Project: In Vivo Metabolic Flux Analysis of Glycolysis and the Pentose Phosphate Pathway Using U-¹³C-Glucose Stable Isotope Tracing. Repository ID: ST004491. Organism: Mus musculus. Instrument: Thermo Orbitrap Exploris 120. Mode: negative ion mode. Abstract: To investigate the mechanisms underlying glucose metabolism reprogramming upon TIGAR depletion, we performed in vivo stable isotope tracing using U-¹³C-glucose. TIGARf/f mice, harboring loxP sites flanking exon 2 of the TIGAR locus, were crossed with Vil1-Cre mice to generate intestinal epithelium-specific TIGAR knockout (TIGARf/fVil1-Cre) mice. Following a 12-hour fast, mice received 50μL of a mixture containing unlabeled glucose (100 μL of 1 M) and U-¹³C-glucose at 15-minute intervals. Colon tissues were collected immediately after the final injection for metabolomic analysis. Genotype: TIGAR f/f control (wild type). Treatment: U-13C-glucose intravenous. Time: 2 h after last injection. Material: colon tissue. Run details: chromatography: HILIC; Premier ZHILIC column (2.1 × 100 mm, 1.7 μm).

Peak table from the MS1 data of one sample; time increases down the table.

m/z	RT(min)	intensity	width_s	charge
658.1566	5.22	4.2e5	3	-
538.0830	5.22	3.3e5	2	-
112.0122	5.22	3.0e5	3	-
691.0955	5.22	2.4e5	3	-
349.0658	5.23	1.3e6	3	-
350.0692	5.23	9.5e5	2	-
614.1352	5.23	8.9e5	2	1
85.0295	5.23	8.4e5	3	-
134.0471	5.23	8.1e5	2	-
675.1216	5.23	6.2e5	3	1
268.0755	5.23	5.3e5	4	1
709.0591	5.23	4.2e5	3	-
270.0823	5.23	3.4e5	3	-
307.9980	5.23	2.7e5	4	-
1017.1424	5.23	2.6e5	3	1
347.0528	5.23	6.7e5	3	-
413.0806	5.23	3.3e5	4	-
99.0088	5.23	2.4e5	10	-
217.8539	5.24	1.3e6	2	-
351.0724	5.24	1.2e6	3	1
443.9866	5.24	8.3e5	3	1
448.9913	5.24	4.1e5	3	-
449.9945	5.24	3.9e5	3	-
711.0579	5.24	3.3e5	2	-
318.0766	5.24	1.7e6	3	1
418.0017	5.24	7.2e5	2	-
428.0588	5.24	4.4e5	3	-
523.9584	5.24	4.3e5	2	1
450.9978	5.24	3.6e5	3	1
161.0456	5.25	1.2e6	2	1
462.9942	5.25	7.1e5	4	-
461.9967	5.25	4.8e5	3	-
99.0451	5.25	2.5e5	2	-
195.9058	5.25	9.8e5	4	-
272.8832	5.25	4.6e5	3	-
176.8953	5.26	3.8e5	4	-
245.9711	5.26	3.4e5	2	-
304.9791	5.26	2.6e5	4	-
134.0472	5.26	6.8e5	9	-
136.8917	5.26	4.4e5	4	-
240.8707	5.26	3.6e5	3	-
117.9287	5.27	8.0e5	1	-
304.0787	5.27	5.1e5	6	-
197.8948	5.27	4.1e5	1	-
403.5556	5.28	2.0e6	3	2
198.8931	5.28	3.9e5	1	-
596.9711	5.28	2.6e5	2	1
335.0750	5.28	2.3e5	2	-
808.1185	5.28	6.5e5	3	-
719.0195	5.28	5.0e5	2	1
969.1855	5.28	3.3e5	2	1
73.5673	5.28	3.2e5	1	-
1009.1647	5.28	2.5e5	3	1
545.0707	5.29	8.6e5	2	1
71.0139	5.29	5.7e5	3	-
544.0673	5.29	5.3e5	3	-
667.1187	5.29	4.3e5	2	1
227.9240	5.29	4.1e5	2	-
831.0124	5.29	2.4e5	2	1
180.8999	5.30	1.4e6	2	-
652.0465	5.30	3.1e5	2	1
179.8845	5.30	1.9e6	2	1
190.9516	5.30	1.1e6	2	-
149.0558	5.30	4.8e5	1	-
943.0045	5.30	3.7e5	2	1
180.9000	5.31	2.1e6	2	-
264.9340	5.31	1.7e6	2	-
198.8933	5.31	1.7e6	3	-
184.9708	5.31	5.1e5	1	-
222.9778	5.31	4.6e5	2	-
168.0276	5.31	2.4e5	1	-
135.0299	5.31	2.4e5	5	-
179.8844	5.31	2.2e6	1	1
282.9445	5.31	1.5e6	2	-
208.9161	5.31	1.4e6	3	-
104.0626	5.31	1.3e6	1	-
87.0087	5.31	1.3e6	4	-
129.0194	5.31	1.2e6	3	-
176.8899	5.31	1.1e6	3	-
188.9626	5.31	1.0e6	2	-
270.8773	5.31	9.0e5	4	-
382.8698	5.31	7.7e5	2	-
866.0737	5.31	6.2e5	2	1
85.0295	5.31	6.0e5	3	-
218.0671	5.31	5.7e5	2	-
180.8827	5.31	5.7e5	3	-
809.1553	5.31	5.3e5	2	1
865.0743	5.31	4.8e5	2	-
796.0766	5.31	4.5e5	3	-
98.9391	5.31	3.9e5	1	-
221.0771	5.31	3.2e5	2	-
280.0204	5.31	2.8e5	2	-
80.9633	5.31	2.8e5	3	-
286.8933	5.31	2.6e5	5	-
615.1542	5.31	2.6e5	3	-
350.0165	5.32	2.0e6	2	1
227.9606	5.32	1.6e6	2	1
184.9709	5.32	1.5e6	1	-
89.0244	5.32	1.5e6	10	-
115.9207	5.32	1.3e6	3	-
133.0143	5.32	1.3e6	6	-
99.9258	5.32	1.2e6	2	-
195.0510	5.32	1.2e6	3	-
139.9810	5.32	9.6e5	2	1
446.1416	5.32	9.5e5	3	-
131.0454	5.32	9.1e5	2	-
290.0340	5.32	8.3e5	3	-
225.0617	5.32	8.1e5	2	-
102.9493	5.32	7.8e5	2	-
314.9561	5.32	7.4e5	2	1
166.9635	5.32	5.9e5	2	-
244.9740	5.32	4.8e5	2	-
246.9712	5.32	4.7e5	2	-
281.9840	5.32	4.7e5	1	-
165.0405	5.32	4.5e5	4	-
166.9603	5.32	4.5e5	2	-
293.1793	5.32	4.3e5	2	-
105.0661	5.32	4.3e5	2	-
98.0247	5.32	4.0e5	2	-
86.9544	5.32	3.9e5	2	-
298.0238	5.32	3.8e5	3	-
313.9583	5.32	3.5e5	1	-
200.0565	5.32	3.1e5	3	-
282.0383	5.32	3.0e5	3	-
371.9983	5.32	3.0e5	1	-
113.0155	5.32	2.8e5	4	-
363.0378	5.32	2.7e5	3	-
349.0187	5.32	2.3e6	2	1
262.9846	5.32	1.2e6	3	1
261.9867	5.32	1.0e6	3	1
243.9763	5.32	8.7e5	2	1
201.9814	5.32	7.4e5	2	-
215.9606	5.32	6.2e5	1	-
315.0810	5.32	5.4e5	2	-
287.9943	5.32	3.9e5	6	-
279.2329	5.32	3.7e5	8	-
282.9297	5.32	3.5e5	2	-
204.0513	5.32	2.9e5	2	-
181.9002	5.32	2.8e5	3	-
580.1219	5.33	1.2e6	2	1
181.9763	5.33	6.6e5	2	-
426.9867	5.33	5.2e5	2	-
541.1178	5.33	4.4e5	3	-
92.0345	5.33	4.3e5	28	-
777.2070	5.33	4.0e5	3	-
167.9669	5.33	2.6e5	2	-
78.9582	5.33	7.7e5	2	-
241.0119	5.33	6.1e5	3	-
936.1473	5.33	3.4e5	2	-
98.9391	5.33	3.4e5	3	-
458.0474	5.33	2.5e5	2	-
194.0298	5.33	2.5e5	4	-
408.9763	5.33	2.4e5	2	-
203.0866	5.34	2.0e6	3	-
88.0404	5.34	2.0e6	1	-
192.0231	5.34	1.5e6	5	-
477.0084	5.34	1.4e6	2	1
193.0264	5.34	8.4e5	5	-
476.0108	5.34	7.7e5	2	-
442.0732	5.34	7.4e5	2	-
112.0121	5.34	6.6e5	4	-
75.0088	5.34	5.9e5	4	-
620.1011	5.34	4.9e5	2	-
134.0176	5.34	3.8e5	3	-
407.0127	5.34	3.2e5	3	-
273.3429	5.34	2.9e5	2	-
193.9077	5.34	2.8e5	2	-
606.7393	5.34	2.8e5	3	-
201.0710	5.34	1.3e6	3	-
569.0654	5.34	9.8e5	2	-
878.0461	5.34	8.4e5	2	-
134.0368	5.34	7.1e5	1	-
173.0091	5.34	6.0e5	4	-
585.0394	5.34	5.7e5	1	-
751.0547	5.34	5.1e5	1	-
279.0584	5.34	4.7e5	3	-
715.9935	5.34	4.6e5	2	-
843.1106	5.34	4.5e5	1	-
336.9986	5.34	2.8e5	2	-
93.0207	5.34	2.3e5	3	-
336.0010	5.34	7.3e5	3	-
314.0188	5.34	6.5e5	5	-
335.0032	5.34	5.6e5	3	-
336.9422	5.34	4.1e5	2	-
93.2414	5.34	3.3e5	2	-
450.9408	5.34	2.9e5	3	-
134.8946	5.35	9.5e5	2	-
203.0822	5.35	4.9e5	3	-
310.8358	5.35	4.5e5	3	-
307.1146	5.35	3.6e5	4	-
737.0402	5.35	3.5e5	1	1
336.0068	5.35	2.9e5	3	-
378.9836	5.35	2.6e5	2	-
133.0336	5.35	2.2e6	1	-
217.8539	5.35	1.3e6	2	-
461.9954	5.35	4.9e5	2	-
337.0043	5.35	3.4e5	3	-
115.0037	5.36	1.2e6	4	-
462.9927	5.36	6.7e5	2	1
159.9393	5.36	5.1e5	2	-
114.0197	5.36	4.0e5	3	-
428.0576	5.36	3.8e5	1	-
116.0071	5.36	3.0e5	3	-
125.9653	5.36	2.3e6	2	1
247.9711	5.36	2.2e6	4	1
115.9207	5.36	2.2e6	2	-
231.9556	5.36	1.1e6	2	1
134.0370	5.36	8.2e5	2	-
84.9387	5.36	6.5e5	2	-
89.0437	5.36	6.3e5	4	-
228.9446	5.36	5.7e5	5	-
114.9493	5.36	4.6e5	9	-
321.9909	5.36	3.9e5	2	1
116.9209	5.36	2.9e5	3	-
144.9760	5.36	2.4e5	2	-
126.9655	5.36	2.3e5	2	-
143.9758	5.37	1.8e6	2	1
89.0244	5.37	1.3e6	2	-
321.9853	5.37	9.8e5	2	-
320.9874	5.37	6.7e5	3	-
199.8510	5.37	3.6e5	2	-
135.0403	5.37	2.7e5	2	-
330.9877	5.37	2.4e5	2	-
112.0517	5.37	1.0e6	8	-
231.0623	5.37	4.9e5	2	1
322.9887	5.37	3.7e5	3	-
261.0728	5.38	1.0e6	2	1
272.8832	5.38	6.3e5	11	-
360.9981	5.38	2.5e5	2	-
362.9940	5.38	3.1e5	4	-
110.9853	5.39	4.8e5	2	-
133.0336	5.39	9.9e5	2	-
201.0255	5.39	4.4e5	3	-
265.0830	5.39	2.8e5	2	-
192.9114	5.40	4.9e5	6	-
114.9341	5.40	4.5e5	3	-
236.9528	5.40	3.6e5	11	-
236.8705	5.40	2.8e5	10	-
176.8953	5.41	4.7e5	6	-
89.0244	5.41	1.1e6	3	-
304.9791	5.41	2.9e5	10	-
224.0234	5.42	1.9e6	2	1
199.8510	5.42	4.0e5	4	-
118.9269	5.42	2.9e5	4	-
124.0074	5.43	1.2e6	3	-
132.0304	5.43	1.1e6	2	-
326.0388	5.44	2.9e5	2	-
647.0645	5.44	2.9e5	2	1
345.0103	5.44	2.9e5	3	1
327.0421	5.44	2.8e5	3	-
439.9669	5.44	3.5e5	3	1
328.0455	5.44	3.3e5	2	-
174.0407	5.44	2.7e5	1	-
287.9817	5.44	6.7e5	2	1
188.0565	5.44	5.9e5	2	1
78.9590	5.44	4.8e5	2	-
118.9269	5.44	2.9e5	1	-
438.9694	5.44	2.7e5	3	-
190.9860	5.44	2.5e5	5	-
253.0500	5.45	2.6e5	2	1
78.9590	5.45	4.3e5	1	-
190.9859	5.46	3.0e5	2	-
141.0169	5.47	7.9e5	8	-
88.0404	5.47	1.5e6	2	-
156.0302	5.48	5.3e5	2	1
177.0508	5.48	4.5e5	2	-
271.9716	5.48	3.0e5	2	1
114.0197	5.48	1.4e6	2	1
274.9659	5.48	4.5e5	2	-
115.0037	5.48	4.5e5	2	-
99.9257	5.48	3.2e5	4	-
211.9656	5.48	3.0e5	2	1
130.0510	5.48	1.4e6	2	1
192.9114	5.49	4.3e5	2	-
160.0615	5.49	5.0e5	2	1
134.0472	5.49	3.2e5	2	-
238.9688	5.49	3.1e5	20	-
236.9712	5.50	2.0e6	21	-
89.0244	5.50	1.1e6	4	-
195.9058	5.50	1.5e6	11	1
240.8707	5.51	6.7e5	10	-
192.9114	5.51	5.2e5	1	-
238.8701	5.51	4.5e5	10	-
237.8712	5.51	4.1e5	10	-
118.9269	5.51	3.6e5	4	-
370.9227	5.51	2.7e5	6	-
117.9287	5.51	1.4e6	11	-
141.0169	5.51	8.3e5	3	1
136.8917	5.51	6.6e5	10	-
114.9341	5.51	6.0e5	6	-
242.8728	5.51	2.7e5	10	-
411.9355	5.51	2.4e5	6	-
201.0255	5.52	5.3e5	6	-
340.7960	5.52	2.7e5	6	-
135.8948	5.52	2.6e5	18	-
218.9583	5.52	2.8e5	21	-
239.8714	5.52	2.6e5	10	-
134.8947	5.53	2.0e6	11	-
171.0063	5.53	1.3e6	1	-
99.9257	5.53	3.3e5	2	-
200.9497	5.53	1.4e6	2	1
145.0142	5.53	1.0e6	1	-
168.9893	5.53	4.6e5	2	-
156.9598	5.53	3.9e5	2	1
73.0295	5.54	2.2e6	1	-
101.0244	5.54	1.8e6	2	-
178.8842	5.54	1.4e6	1	-
112.0517	5.54	1.0e6	3	-
172.0097	5.54	6.7e5	1	-
100.9336	5.54	5.9e5	2	-
199.8510	5.54	5.3e5	2	-
102.0278	5.54	3.8e5	2	-
226.9290	5.54	3.0e5	2	1
244.9396	5.54	2.9e5	2	1
422.9539	5.54	2.7e5	2	-
197.8949	5.54	1.0e6	1	-
96.9696	5.54	6.0e5	1	-
146.0176	5.54	2.7e5	2	-
558.0644	5.55	2.0e6	2	1
99.0087	5.55	1.5e6	1	-
180.8999	5.55	1.2e6	1	-
258.0385	5.55	6.1e5	2	-
287.9451	5.55	5.5e5	3	1
351.9191	5.55	4.5e5	2	-
302.5336	5.55	3.9e5	2	1
235.9789	5.55	3.6e5	20	-
75.0358	5.55	2.7e5	1	-
348.9089	5.55	2.2e6	3	1
346.0301	5.55	2.1e6	2	-
197.8950	5.55	1.7e6	2	1
370.8568	5.55	7.2e5	2	1
391.0326	5.55	7.2e5	3	1
705.9996	5.55	5.3e5	2	1
111.0200	5.55	4.3e5	3	-
409.0431	5.55	3.9e5	2	-
322.8358	5.55	3.1e5	2	-
352.8462	5.55	3.0e5	1	-
234.9105	5.56	2.0e6	2	1
191.0197	5.56	1.8e6	2	-
274.9419	5.56	1.7e6	2	1
89.0244	5.56	1.3e6	3	-
112.0517	5.56	1.2e6	2	-
203.0866	5.56	6.8e5	3	-
179.8844	5.56	6.5e5	2	1
198.8932	5.56	4.4e5	3	-
237.9206	5.56	4.0e5	2	-
222.9105	5.56	3.8e5	2	-
286.9473	5.56	3.8e5	2	-
252.9211	5.56	3.7e5	2	-
100.0121	5.56	3.4e5	2	-
159.9392	5.56	3.3e5	15	-
366.9656	5.56	3.0e5	2	-
404.0356	5.56	2.7e5	2	-
210.9105	5.56	2.4e5	3	-
709.0092	5.56	2.4e5	2	-
616.1079	5.56	2.3e5	2	-
74.0328	5.56	2.3e6	2	-
202.0788	5.56	1.5e6	3	1
401.0255	5.56	1.0e6	2	1
194.9004	5.56	9.7e5	2	-
211.0013	5.56	8.6e5	2	-
75.0362	5.56	5.9e5	2	-
201.0710	5.56	5.4e5	3	-
154.9442	5.56	3.0e5	2	-
329.9372	5.56	2.9e5	2	-
250.9728	5.56	2.8e5	2	-
402.9740	5.56	2.4e5	1	-
99.0088	5.57	2.2e6	1	-
119.0261	5.57	2.0e6	2	-
179.8921	5.57	1.7e6	2	-
198.9340	5.57	4.5e5	2	-
217.9447	5.57	3.6e5	2	-
191.0197	5.57	2.0e6	2	1
519.0536	5.57	1.6e6	2	1
341.0043	5.57	1.3e6	2	1
164.9050	5.57	4.3e5	3	-
134.0472	5.57	4.0e5	7	-
577.0590	5.57	3.7e5	2	-
99.9257	5.57	2.7e5	4	-
176.8899	5.57	2.4e5	3	-
350.0498	5.58	7.9e5	3	-
344.0144	5.58	7.8e5	2	-
111.0088	5.58	7.0e5	4	-
197.9027	5.58	5.6e5	2	-
193.9033	5.58	4.2e5	2	-
522.0638	5.58	4.1e5	2	1
120.0299	5.58	3.8e5	1	-
348.0368	5.58	3.3e5	3	-
314.0187	5.58	2.4e5	2	-
695.0868	5.58	1.3e6	2	1
269.9160	5.58	1.0e6	3	-
172.0008	5.58	8.1e5	2	-
266.9215	5.58	7.2e5	2	-
352.0565	5.58	6.7e5	2	1
351.0532	5.58	5.5e5	2	-
462.9806	5.58	4.0e5	3	-
444.9707	5.58	2.5e5	2	-
168.9909	5.58	2.3e6	2	1
192.8999	5.58	1.1e6	2	-
463.9781	5.58	5.5e5	3	-
